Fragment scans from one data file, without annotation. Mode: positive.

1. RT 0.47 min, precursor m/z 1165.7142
peak,mz,I(rel)
1,441.2700,1000
2,459.2850,688
3,485.2984,547
4,529.3241,846
5,546.3497,511
6,590.3839,618
7,591.3688,479
8,676.1285,513
9,680.4289,616
10,722.4589,579
11,854.5457,689
12,855.5258,666
13,1136.7268,596

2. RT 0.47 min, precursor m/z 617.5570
peak,mz,I(rel)
1,442.2797,703
2,496.0091,724
3,503.3089,942
4,540.8559,749
5,540.9527,649
6,547.3386,1000

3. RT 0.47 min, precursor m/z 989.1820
peak,mz,I(rel)
1,414.2714,368
2,415.2538,387
3,441.2707,1000
4,444.1932,213
5,458.2948,369
6,459.2801,256
7,485.2966,816
8,502.3284,260
9,503.3128,293
10,529.3226,234
11,547.3435,343
12,591.3651,396
13,828.5278,335
14,855.0233,398
15,916.5889,313
16,986.6153,338
17,987.6163,395

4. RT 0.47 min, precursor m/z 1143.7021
peak,mz,I(rel)
1,441.2702,1000
2,459.2874,560
3,485.2937,698
4,502.3214,924
5,504.3397,621
6,546.3512,860
7,567.3823,604
8,617.3773,768
9,678.4193,688
10,784.4843,731
11,856.5245,658
12,998.2180,663
13,1090.8844,658

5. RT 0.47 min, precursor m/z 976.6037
peak,mz,I(rel)
1,414.2678,373
2,415.2580,477
3,441.2682,1000
4,458.3000,396
5,459.2795,688
6,485.2947,410
7,532.4747,318
8,546.3455,378
9,547.3322,476
10,561.6085,277
11,564.3602,407
12,596.3093,279
13,617.3687,341
14,652.4134,313
15,679.4196,415
16,723.4480,387
17,775.5549,339
18,784.4785,356
19,810.5024,438
20,854.5371,380
21,855.5251,421
22,898.5684,470
23,899.5621,380

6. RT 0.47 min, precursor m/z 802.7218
peak,mz,I(rel)
1,415.2574,841
2,459.2797,1000
3,498.0350,724
4,503.3071,647
5,511.9497,705
6,556.4914,760
7,583.3087,648
8,592.3667,724
9,784.4860,855

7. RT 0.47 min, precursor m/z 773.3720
peak,mz,I(rel)
1,415.2551,1000
2,441.2683,771
3,454.7870,530
4,459.2831,606
5,503.3138,585
6,547.3359,579
7,564.3563,484
8,590.3725,544
9,595.7369,571
10,599.0261,526
11,635.3864,490
12,696.4410,630
13,701.3425,514
14,740.4536,766

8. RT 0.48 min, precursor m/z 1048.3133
peak,mz,I(rel)
1,414.2702,452
2,415.2548,416
3,441.2726,1000
4,459.2879,464
5,485.2974,506
6,487.3071,323
7,502.3240,306
8,529.3218,445
9,659.3907,306
10,679.4273,302
11,784.4818,335
12,810.5049,371
13,811.4966,414
14,872.5460,348
15,916.5733,382
16,942.5833,361
17,996.1010,316
18,1004.6357,394
19,1030.6324,508
20,1031.6390,338

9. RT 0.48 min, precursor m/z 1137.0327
peak,mz,I(rel)
1,414.2693,462
2,415.2549,260
3,441.2704,1000
4,458.2944,269
5,459.2867,278
6,485.3008,380
7,529.3248,400
8,546.3412,299
9,573.3487,264
10,661.4036,333
11,723.4467,305
12,730.1996,285
13,811.5052,295
14,849.5289,247
15,854.5355,368
16,870.5248,275
17,960.5776,390
18,1030.6489,450
19,1092.6749,318

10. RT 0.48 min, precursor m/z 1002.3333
peak,mz,I(rel)
1,459.2818,836
2,485.2954,939
3,558.1179,852
4,573.3487,941
5,617.3723,859
6,634.3998,1000
7,854.5303,847
8,898.5626,884
9,986.6024,887

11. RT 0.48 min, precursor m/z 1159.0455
peak,mz,I(rel)
1,415.2537,477
2,441.2725,1000
3,458.3008,331
4,488.3682,253
5,502.3188,359
6,529.3240,520
7,573.3535,501
8,617.3814,324
9,828.5120,297
10,942.5907,395

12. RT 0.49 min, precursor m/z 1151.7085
peak,mz,I(rel)
1,441.2693,1000
2,458.3002,616
3,485.2965,901
4,547.3326,551
5,661.3978,888
6,678.1911,657
7,810.5112,752
8,898.5441,996
9,899.5692,754

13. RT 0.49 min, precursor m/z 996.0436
peak,mz,I(rel)
1,415.2553,1000
2,441.2714,642
3,485.2928,810
4,502.3283,507
5,529.3182,600
6,573.3476,580
7,635.3969,616
8,659.2802,437
9,702.2450,543
10,722.4717,497
11,766.4805,461
12,811.4919,540

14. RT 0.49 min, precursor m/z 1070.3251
peak,mz,I(rel)
1,414.2704,407
2,441.2692,1000
3,458.2942,453
4,459.2782,441
5,485.2973,563
6,502.3215,379
7,503.3116,422
8,547.3397,367
9,617.3750,413
10,634.4072,437
11,635.3885,370
12,661.4009,514
13,678.4250,371
14,723.4493,578
15,766.4745,499
16,767.4796,389
17,784.4937,367
18,811.5101,474
19,854.5334,508
20,872.5487,389
21,916.5807,414
22,943.5842,580
23,960.5946,470
24,986.6208,559
25,987.6033,417
26,988.6379,366
27,1004.6357,393
28,1009.6217,401
29,1030.6245,914
30,1031.6298,458

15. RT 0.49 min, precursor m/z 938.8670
peak,mz,I(rel)
1,415.2531,529
2,441.2683,1000
3,459.2816,306
4,485.2996,262
5,502.3248,213
6,529.3244,255
7,546.3502,244
8,547.3395,268
9,590.3749,264
10,591.3590,257
11,661.3994,293
12,678.4325,277
13,679.4171,296
14,696.4375,260
15,723.4401,238
16,740.4673,254
17,749.4571,280
18,766.4864,218
19,810.5072,262
20,854.5298,275
21,855.5179,329
22,872.5424,270
23,898.5605,232
24,899.5543,591

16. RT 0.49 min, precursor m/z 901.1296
peak,mz,I(rel)
1,414.2685,273
2,415.2562,1000
3,441.2708,998
4,459.2828,807
5,476.3071,281
6,485.2971,368
7,502.3197,330
8,503.3067,619
9,547.3386,354
10,573.3482,391
11,634.4037,278
12,652.4147,282
13,661.3953,316
14,678.4348,319
15,679.4162,321
16,722.4625,629
17,766.4775,269
18,767.4662,292
19,784.4943,358
20,811.4924,627
21,828.5150,323
22,855.5159,344
23,899.5539,705

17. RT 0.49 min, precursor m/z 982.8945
peak,mz,I(rel)
1,415.2521,328
2,441.2717,949
3,443.2826,280
4,458.2969,450
5,476.3032,267
6,485.3004,835
7,503.3070,344
8,529.3282,361
9,547.3422,287
10,571.4801,260
11,573.3441,389
12,591.3602,417
13,661.4000,306
14,679.4219,350
15,723.4527,295
16,740.4636,396
17,749.4648,288
18,766.4881,1000
19,767.4905,259
20,784.4974,285
21,811.5065,460
22,828.5113,526
23,854.5337,350
24,855.5220,295
25,872.5413,490
26,899.5623,341

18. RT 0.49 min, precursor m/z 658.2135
peak,mz,I(rel)
1,415.2551,921
2,441.2740,276
3,459.2845,684
4,460.2831,267
5,503.3082,1000
6,546.3489,261
7,547.3372,911
8,564.3642,261
9,578.7813,240
10,591.3574,276
11,608.3877,307
12,634.8887,214
13,635.3884,382

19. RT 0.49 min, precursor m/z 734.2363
peak,mz,I(rel)
1,415.2538,1000
2,441.2763,551
3,459.2802,694
4,476.3078,596
5,501.4095,433
6,503.3078,457
7,652.4115,694
8,679.4229,618
9,709.2991,550

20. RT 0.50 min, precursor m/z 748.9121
peak,mz,I(rel)
1,415.2548,598
2,459.2880,669
3,503.3092,1000
4,547.3380,608
5,723.4420,713
6,740.4613,580

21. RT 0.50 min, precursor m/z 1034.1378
peak,mz,I(rel)
1,441.2719,1000
2,459.2846,460
3,485.3001,387
4,503.3109,348
5,529.3188,415
6,547.3412,306
7,617.3735,439
8,634.4025,399
9,678.4276,400
10,679.4193,455
11,696.4392,403
12,705.4393,388
13,723.4610,316
14,766.4812,291
15,805.1570,301
16,854.5428,448
17,898.5556,415
18,899.5596,424
19,916.5812,351
20,943.5854,340
21,944.5855,343
22,996.0978,297
23,1030.6543,394

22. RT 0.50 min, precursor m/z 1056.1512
peak,mz,I(rel)
1,415.2566,662
2,441.2716,910
3,458.2973,1000
4,459.2839,708
5,485.2946,600
6,502.3241,744
7,503.3055,459
8,529.3261,812
9,573.3553,678
10,635.3932,766
11,679.4274,605
12,723.4449,609
13,767.4756,683
14,810.5147,637
15,942.5902,828
16,986.5977,664
17,987.6031,748
18,1010.8019,551
19,1030.6375,688
20,1031.6401,757

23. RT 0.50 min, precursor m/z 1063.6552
peak,mz,I(rel)
1,415.2560,281
2,441.2723,1000
3,459.2801,298
4,482.1851,239
5,485.2972,309
6,529.3260,588
7,543.2417,260
8,543.3318,279
9,546.3478,263
10,547.3417,281
11,612.3954,266
12,661.4005,320
13,676.9462,281
14,679.4180,387
15,699.4407,263
16,722.4576,357
17,766.4740,468
18,810.5105,319
19,816.9817,308
20,942.5809,384
21,1031.6282,381

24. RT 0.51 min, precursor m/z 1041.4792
peak,mz,I(rel)
1,414.2716,625
2,415.2534,720
3,441.2706,1000
4,458.2963,454
5,459.2795,804
6,483.2807,434
7,485.2999,628
8,529.3320,440
9,546.3498,598
10,573.3532,782
11,635.3929,654
12,666.9702,461
13,766.4765,619
14,793.4849,744
15,810.5084,710
16,942.5809,547
17,986.6072,600
18,1030.6556,704
19,1031.6315,630

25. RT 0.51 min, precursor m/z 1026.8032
peak,mz,I(rel)
1,414.2765,282
2,415.2553,909
3,441.2707,1000
4,458.2986,358
5,459.2848,407
6,485.2985,323
7,503.3077,365
8,546.3514,375
9,573.3481,281
10,606.3676,296
11,652.4131,438
12,678.4239,294
13,679.4193,341
14,722.4551,414
15,723.4518,398
16,766.4898,294
17,767.4633,250
18,810.5076,345
19,811.5057,330
20,872.5392,304
21,916.5683,385
22,986.6163,302
23,987.6023,399

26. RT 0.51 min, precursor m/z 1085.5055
peak,mz,I(rel)
1,441.2697,1000
2,502.3243,292
3,529.3259,480
4,573.3493,507
5,590.3723,345
6,723.4453,550
7,766.4872,421
8,767.4742,334
9,1030.6333,493
10,1075.6571,428

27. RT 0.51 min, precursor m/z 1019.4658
peak,mz,I(rel)
1,441.2706,862
2,458.3018,544
3,459.2859,472
4,502.3195,639
5,508.5263,462
6,529.3225,457
7,591.3631,676
8,767.4703,472
9,810.4970,545
10,855.5333,1000
11,872.5377,624
12,898.5663,516
13,942.5984,656
14,975.1271,540
15,986.6271,600
16,987.6066,617

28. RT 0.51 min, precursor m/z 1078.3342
peak,mz,I(rel)
1,440.8694,192
2,441.2706,1000
3,458.2991,331
4,459.2889,210
5,485.2991,354
6,486.3036,216
7,529.3199,313
8,547.3403,274
9,558.8385,207
10,573.3564,422
11,573.4429,196
12,634.4072,244
13,678.4429,236
14,679.4169,292
15,720.4660,222
16,741.4554,247
17,810.5005,378
18,811.4984,233
19,913.9055,219
20,983.9022,212
21,1030.6350,302
22,1074.6556,306
23,1075.6670,297
24,1076.6805,267

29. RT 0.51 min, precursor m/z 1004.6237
peak,mz,I(rel)
1,439.0674,270
2,441.2699,479
3,458.2959,289
4,459.2854,371
5,472.6181,230
6,490.7030,289
7,500.5336,234
8,547.3442,319
9,590.3793,321
10,591.3670,396
11,608.6361,332
12,661.4020,344
13,766.4811,355
14,767.4739,312
15,943.5944,461
16,992.7198,360
17,1004.6267,1000

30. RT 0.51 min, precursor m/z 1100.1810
peak,mz,I(rel)
1,441.2704,1000
2,485.2980,326
3,529.3201,368
4,531.7913,251
5,596.6221,289
6,762.2417,323
7,767.4721,269
8,811.5101,443
9,899.5640,288
10,942.6080,343
11,1004.6282,445
12,1049.6561,330

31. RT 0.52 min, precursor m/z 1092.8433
peak,mz,I(rel)
1,415.2544,973
2,441.2703,1000
3,461.2822,609
4,529.3265,855
5,564.3570,699
6,573.3542,708
7,634.4004,649
8,798.4410,747
9,835.7917,704
10,849.0330,670
11,963.6943,715
12,1048.6580,764
13,1062.3051,790

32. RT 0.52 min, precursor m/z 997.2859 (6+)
peak,mz,I(rel)
1,485.2928,737
2,722.4641,689
3,1004.6255,711
4,1312.8167,1000
5,2091.3640,799

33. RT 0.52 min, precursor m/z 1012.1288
peak,mz,I(rel)
1,441.2687,754
2,458.2975,623
3,459.2802,741
4,485.2966,1000
5,729.0223,726
6,735.9557,677
7,810.5192,777

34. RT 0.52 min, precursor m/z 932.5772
peak,mz,I(rel)
1,414.0023,862
2,458.2971,1000
3,529.3228,915
4,607.0748,829
5,856.5438,883
6,884.7496,904

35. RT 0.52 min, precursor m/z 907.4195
peak,mz,I(rel)
1,441.2687,616
2,458.2941,539
3,485.2946,447
4,541.0970,590
5,705.8702,484
6,809.9573,1000

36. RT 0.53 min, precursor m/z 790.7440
peak,mz,I(rel)
1,441.2711,846
2,483.2854,824
3,503.3061,1000
4,583.5353,657
5,699.7591,712
6,707.3959,829
7,723.4402,989

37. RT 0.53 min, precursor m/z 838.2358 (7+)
peak,mz,I(rel)
1,490.9954,626
2,612.7536,581
3,635.3875,527
4,763.0974,593
5,909.0093,697
6,1827.5819,771
7,2572.2017,939
8,3927.9026,811
9,5084.5322,1000

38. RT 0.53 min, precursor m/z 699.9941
peak,mz,I(rel)
1,415.2548,807
2,459.2779,1000
3,518.3118,764

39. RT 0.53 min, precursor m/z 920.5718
peak,mz,I(rel)
1,425.6180,385
2,441.2697,1000
3,459.2836,525
4,503.3140,506
5,564.5583,466
6,674.9395,480
7,679.4225,690
8,682.1397,491
9,703.9384,520
10,858.5469,472
11,865.1683,493
12,868.0408,578
13,872.5634,706

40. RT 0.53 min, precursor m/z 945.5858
peak,mz,I(rel)
1,441.2714,931
2,503.3089,1000
3,573.3505,893
4,625.2554,659
5,810.5139,724

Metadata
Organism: Homo sapiens
Acquired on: Thermo Q Exactive Orbitrap
Preparation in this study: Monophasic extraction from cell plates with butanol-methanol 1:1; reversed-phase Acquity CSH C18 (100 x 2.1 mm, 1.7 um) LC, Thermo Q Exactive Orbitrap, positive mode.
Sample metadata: material: prostate cancer cells; strain: 22Rv1; extract: butanol-methanol 1:1; genotype: THEM6 knockout 2 (CRISPR); condition: 22rv1_T6_KO2
Dataset: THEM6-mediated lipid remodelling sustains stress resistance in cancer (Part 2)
